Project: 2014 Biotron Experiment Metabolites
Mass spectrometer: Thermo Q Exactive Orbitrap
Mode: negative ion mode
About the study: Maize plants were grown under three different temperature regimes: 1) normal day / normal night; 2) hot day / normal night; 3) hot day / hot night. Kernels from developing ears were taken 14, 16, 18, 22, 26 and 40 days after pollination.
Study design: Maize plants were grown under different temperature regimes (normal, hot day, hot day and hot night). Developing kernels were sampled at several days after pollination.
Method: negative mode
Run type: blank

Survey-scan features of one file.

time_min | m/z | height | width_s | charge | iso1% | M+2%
7.15 | 146.9610 | 1.4e5 | 3 | - | - | -
7.15 | 140.9861 | 3.1e4 | 45 | - | - | -
7.16 | 202.9608 | 2.8e4 | 134 | - | - | -
7.16 | 113.1100 | 1.6e4 | 6 | - | - | -
7.16 | 78.9585 | 3.4e4 | 6 | - | - | -
7.16 | 384.8615 | 2.5e4 | 29 | - | - | -
7.18 | 96.9597 | 1.8e5 | 1 | - | - | -
7.18 | 112.9601 | 1.5e4 | 7 | - | - | -
7.19 | 75.0081 | 8.0e4 | 23 | - | - | -
7.19 | 365.8858 | 1.7e4 | 28 | - | - | -
7.19 | 96.9597 | 2.0e5 | 4 | - | - | -
7.19 | 129.0558 | 2.3e4 | 39 | - | - | -
7.21 | 146.9610 | 1.4e5 | 3 | - | - | -
7.22 | 78.9585 | 3.4e4 | 11 | - | - | -
7.24 | 91.0127 | 3.4e4 | 4 | - | - | -
7.24 | 259.9186 | 1.5e4 | 20 | - | - | -
7.25 | 91.0264 | 3.2e4 | 16 | - | - | -
7.27 | 222.9151 | 2.1e4 | 34 | - | - | -
7.27 | 127.0400 | 1.7e4 | 4 | - | - | -
7.27 | 96.9597 | 1.9e5 | 3 | - | - | -
7.27 | 113.1100 | 1.8e4 | 4 | - | - | -
7.27 | 302.8946 | 1.7e4 | 9 | - | - | -
7.28 | 199.0067 | 4.5e4 | 20 | - | - | -
7.29 | 146.9610 | 1.4e5 | 6 | - | - | -
7.29 | 89.0240 | 1.3e5 | 44 | - | - | -
7.30 | 100.0036 | 7.2e4 | 187 | - | - | -
7.30 | 112.9725 | 4.5e4 | 6 | - | - | -
7.30 | 90.9936 | 4.3e4 | 5 | - | - | -
7.30 | 140.9861 | 3.2e4 | 10 | - | - | -
7.30 | 112.9545 | 3.1e4 | 6 | - | - | -
7.30 | 225.8972 | 2.1e4 | 17 | - | - | -
7.30 | 322.8437 | 1.9e4 | 3 | - | - | -
7.31 | 312.9350 | 1.6e4 | 4 | - | - | -
7.31 | 91.0214 | 1.6e4 | 2 | - | - | -
7.31 | 113.0104 | 1.5e4 | 4 | - | - | -
7.32 | 111.0085 | 2.3e4 | 8 | - | - | -
7.33 | 224.9990 | 1.6e4 | 5 | - | - | -
7.34 | 90.9847 | 1.7e4 | 9 | - | - | -
7.34 | 327.9056 | 1.6e4 | 15 | - | - | -
7.34 | 96.9597 | 1.9e5 | 8 | - | - | -
7.35 | 260.8731 | 5.4e4 | 159 | - | - | -
7.36 | 90.9799 | 3.2e4 | 13 | - | - | -
7.37 | 93.0075 | 1.0e5 | 386 | - | - | -
7.37 | 91.0128 | 4.3e4 | 12 | - | - | -
7.37 | 213.0378 | 1.8e4 | 10 | - | - | -
7.37 | 179.0560 | 1.6e4 | 6 | - | - | -
7.37 | 145.0505 | 1.2e5 | 27 | - | - | -
7.37 | 109.0405 | 2.2e4 | 23 | - | - | -
7.37 | 157.0504 | 1.9e4 | 22 | - | - | -
7.37 | 219.0872 | 1.7e4 | 11 | - | - | -
7.37 | 197.0290 | 1.6e4 | 22 | - | - | -
7.38 | 167.0324 | 2.3e4 | 14 | - | - | -
7.39 | 78.9585 | 3.5e4 | 3 | - | - | -
7.40 | 235.0195 | 2.0e4 | 15 | - | - | -
7.41 | 114.0025 | 1.5e4 | 2 | - | - | -
7.45 | 96.9597 | 1.8e5 | 2 | - | - | -
7.46 | 219.8928 | 3.2e4 | 11 | - | - | -
7.46 | 112.9545 | 3.0e4 | 11 | - | - | -
7.47 | 96.9597 | 1.9e5 | 2 | - | - | -
7.47 | 148.9495 | 1.6e4 | 3 | - | - | -
7.48 | 112.9725 | 5.3e4 | 9 | - | - | -
7.48 | 90.9937 | 5.2e4 | 9 | - | - | -
7.48 | 111.0087 | 3.0e4 | 18 | - | - | -
7.49 | 146.9610 | 1.5e5 | 13 | - | - | -
7.49 | 75.0081 | 7.1e4 | 2 | - | - | -
7.50 | 430.8605 | 1.7e4 | 4 | - | - | -
7.51 | 173.0816 | 2.1e4 | 19 | - | - | -
7.52 | 96.9597 | 1.9e5 | 2 | - | - | -
7.52 | 174.9497 | 2.6e4 | 4 | - | - | -
7.52 | 282.9362 | 2.0e4 | 4 | - | - | -
7.56 | 96.9597 | 1.8e5 | 2 | - | - | -
7.56 | 91.0214 | 1.8e4 | 5 | - | - | -
7.56 | 113.0105 | 1.7e4 | 9 | - | - | -
7.57 | 140.9861 | 3.5e4 | 23 | - | - | -
7.57 | 94.9247 | 1.7e4 | 9 | - | - | -
7.57 | 120.0202 | 1.6e4 | 16 | - | - | -
7.59 | 96.9597 | 1.8e5 | 2 | - | - | -
7.59 | 524.8474 | 1.6e4 | 20 | - | - | -
7.61 | 163.9414 | 1.6e4 | 12 | - | - | -
7.62 | 203.0926 | 1.9e4 | 4 | - | - | -
7.62 | 90.9848 | 1.7e4 | 4 | - | - | -
7.63 | 96.9597 | 1.9e5 | 2 | - | - | -
7.63 | 232.9347 | 1.8e4 | 24 | - | - | -
7.63 | 91.0212 | 1.6e4 | 2 | - | - | -
7.63 | 136.9323 | 1.5e4 | 12 | - | - | -
7.64 | 174.9497 | 2.7e4 | 5 | - | - | -
7.64 | 119.0249 | 1.5e4 | 4 | - | - | -
7.65 | 146.9465 | 2.0e4 | 32 | - | - | -
7.65 | 257.9133 | 1.8e4 | 20 | - | - | -
7.65 | 113.0117 | 1.6e4 | 7 | - | - | -
7.65 | 241.8920 | 1.6e4 | 9 | - | - | -
7.65 | 91.0218 | 1.5e4 | 5 | - | - | -
7.66 | 146.9610 | 1.5e5 | 7 | - | - | -
7.66 | 83.0245 | 1.3e5 | 243 | - | - | -
7.67 | 112.9597 | 1.9e4 | 2 | - | - | -
7.68 | 91.0258 | 3.2e4 | 16 | - | - | -
7.69 | 91.0126 | 4.0e4 | 6 | - | - | -
7.69 | 111.0086 | 2.1e4 | 3 | - | - | -
7.70 | 112.9604 | 1.6e4 | 5 | - | - | -
7.72 | 172.0979 | 2.3e4 | 9 | - | - | -
7.73 | 91.0265 | 3.2e4 | 9 | - | - | -
7.73 | 96.9597 | 1.8e5 | 1 | - | - | -
7.73 | 368.8892 | 5.4e4 | 281 | - | - | -
7.73 | 151.0123 | 1.7e4 | 4 | - | - | -
7.75 | 304.9137 | 1.4e5 | 312 | - | - | -
7.75 | 78.9585 | 3.1e4 | 25 | - | - | -
7.75 | 75.0081 | 7.7e4 | 26 | - | - | -
7.75 | 90.9938 | 4.9e4 | 4 | - | - | -
7.75 | 353.8958 | 1.7e4 | 2 | - | - | -
7.76 | 140.9861 | 3.8e4 | 21 | - | - | -
7.77 | 90.9848 | 1.5e4 | 10 | - | - | -
7.77 | 112.9599 | 1.5e4 | 5 | - | - | -
7.81 | 111.0086 | 2.3e4 | 2 | - | - | -
7.82 | 371.9006 | 3.0e4 | 145 | - | - | -
7.82 | 112.9598 | 1.9e4 | 10 | - | - | -
7.82 | 90.9847 | 1.7e4 | 6 | - | - | -
7.82 | 254.9408 | 1.5e4 | 2 | - | - | -
7.82 | 205.9357 | 2.0e4 | 6 | - | - | -
7.82 | 266.8475 | 1.8e4 | 16 | - | - | -
7.82 | 119.0249 | 1.7e4 | 2 | - | - | -
7.83 | 530.8647 | 1.5e4 | 4 | - | - | -
7.83 | 308.9156 | 2.9e4 | 4 | - | - | -
7.83 | 129.9363 | 1.7e4 | 7 | - | - | -
7.84 | 91.0125 | 4.7e4 | 8 | - | - | -
7.85 | 384.8844 | 2.7e4 | 53 | - | - | -
7.85 | 242.8996 | 1.6e4 | 4 | - | - | -
7.85 | 288.9364 | 1.5e4 | 4 | - | - | -
7.85 | 232.9349 | 1.5e4 | 14 | - | - | -
7.86 | 367.9063 | 1.5e4 | 5 | - | - | -
7.87 | 96.9597 | 2.0e5 | 5 | - | - | -
7.87 | 462.8778 | 3.3e4 | 88 | - | - | -
7.87 | 78.9585 | 2.5e4 | 2 | - | - | -
7.88 | 308.9115 | 3.6e4 | 21 | - | - | -
7.88 | 311.9340 | 4.0e4 | 258 | - | - | -
7.89 | 247.9230 | 1.6e4 | 10 | - | - | -
7.89 | 220.9655 | 3.7e4 | 194 | - | - | -
7.89 | 252.9029 | 3.1e4 | 138 | - | - | -
7.89 | 174.9497 | 2.8e4 | 4 | - | - | -
7.90 | 93.0075 | 1.0e5 | 17 | - | - | -
7.90 | 372.9016 | 8.4e4 | 262 | - | - | -
7.92 | 197.9021 | 2.6e4 | 65 | - | - | -
7.92 | 259.9185 | 1.5e4 | 6 | - | - | -
7.92 | 179.9363 | 4.0e4 | 152 | - | - | -
7.92 | 78.9585 | 3.2e4 | 5 | - | - | -
7.93 | 112.9822 | 8.0e4 | 15 | - | - | -
7.93 | 328.8607 | 1.7e4 | 11 | - | - | -
7.93 | 174.9339 | 3.5e4 | 4 | - | - | -
7.93 | 91.0258 | 3.2e4 | 15 | - | - | -
7.93 | 308.9154 | 2.3e4 | 5 | - | - | -
7.94 | 92.9275 | 2.7e4 | 46 | - | - | -
7.95 | 112.9726 | 6.5e4 | 13 | - | - | -
7.95 | 90.9939 | 5.0e4 | 4 | - | - | -
7.95 | 239.9026 | 2.9e4 | 137 | - | - | -
7.95 | 203.0925 | 2.0e4 | 5 | - | - | -
7.95 | 294.8847 | 1.6e4 | 2 | - | - | -
7.95 | 327.9057 | 1.5e4 | 9 | - | - | -
7.96 | 201.0768 | 2.6e4 | 10 | - | - | -
7.97 | 143.0714 | 1.6e4 | 5 | - | - | -
7.97 | 160.9400 | 1.5e4 | 4 | - | - | -
7.98 | 96.9597 | 1.8e5 | 2 | - | - | -
7.98 | 146.9610 | 1.6e5 | 23 | - | - | -
7.98 | 75.0081 | 6.9e4 | 3 | - | - | -
7.98 | 224.9129 | 1.7e4 | 3 | - | - | -
7.98 | 353.8958 | 1.8e4 | 4 | - | - | -
7.98 | 91.0215 | 1.5e4 | 9 | - | - | -
8.01 | 93.0075 | 1.0e5 | 6 | - | - | -
8.01 | 166.9077 | 5.6e4 | 103 | - | - | -
8.01 | 233.1029 | 3.7e4 | 4 | - | - | -
8.01 | 159.0660 | 8.6e4 | 12 | - | - | -
8.01 | 90.9935 | 4.3e4 | 1 | - | - | -
8.01 | 275.9182 | 2.2e4 | 66 | - | - | -
8.02 | 96.9597 | 1.9e5 | 2 | - | - | -
8.02 | 126.9793 | 1.8e5 | 288 | - | - | -
8.02 | 222.9614 | 1.9e4 | 10 | - | - | -
8.02 | 181.0481 | 1.6e4 | 11 | - | - | -
8.02 | 249.0356 | 1.5e4 | 2 | - | - | -
8.02 | 145.9306 | 4.3e4 | 173 | - | - | -
8.02 | 112.9596 | 1.7e4 | 2 | - | - | -
8.03 | 246.8859 | 2.6e4 | 55 | - | - | -
8.04 | 113.0168 | 3.5e4 | 9 | - | - | -
8.05 | 89.0240 | 1.2e5 | 2 | - | - | -
8.05 | 285.9083 | 3.5e4 | 143 | - | - | -
8.05 | 96.9597 | 1.9e5 | 5 | - | - | -
8.05 | 174.9497 | 2.8e4 | 7 | - | - | -
8.06 | 209.9268 | 5.3e4 | 187 | - | - | -
8.06 | 137.0244 | 2.7e4 | 69 | - | - | -
8.07 | 390.9008 | 2.7e4 | 135 | - | - | -
8.08 | 91.0263 | 3.3e4 | 13 | - | - | -
8.08 | 187.0975 | 1.9e4 | 13 | - | - | -
8.09 | 316.8869 | 1.6e4 | 5 | - | - | -
8.10 | 180.9236 | 7.1e4 | 102 | - | - | -
8.10 | 174.9339 | 3.5e4 | 11 | - | - | -
8.11 | 327.9059 | 1.6e4 | 3 | - | - | -
8.12 | 241.8919 | 1.7e4 | 7 | - | - | -
8.12 | 112.9598 | 1.7e4 | 6 | - | - | -
8.12 | 143.0712 | 1.7e4 | 10 | - | - | -
8.12 | 103.0398 | 1.5e4 | 5 | - | - | -
8.14 | 224.9990 | 1.6e4 | 20 | - | - | -
8.14 | 113.0107 | 2.0e4 | 2 | - | - | -
8.14 | 91.0214 | 1.7e4 | 2 | - | - | -
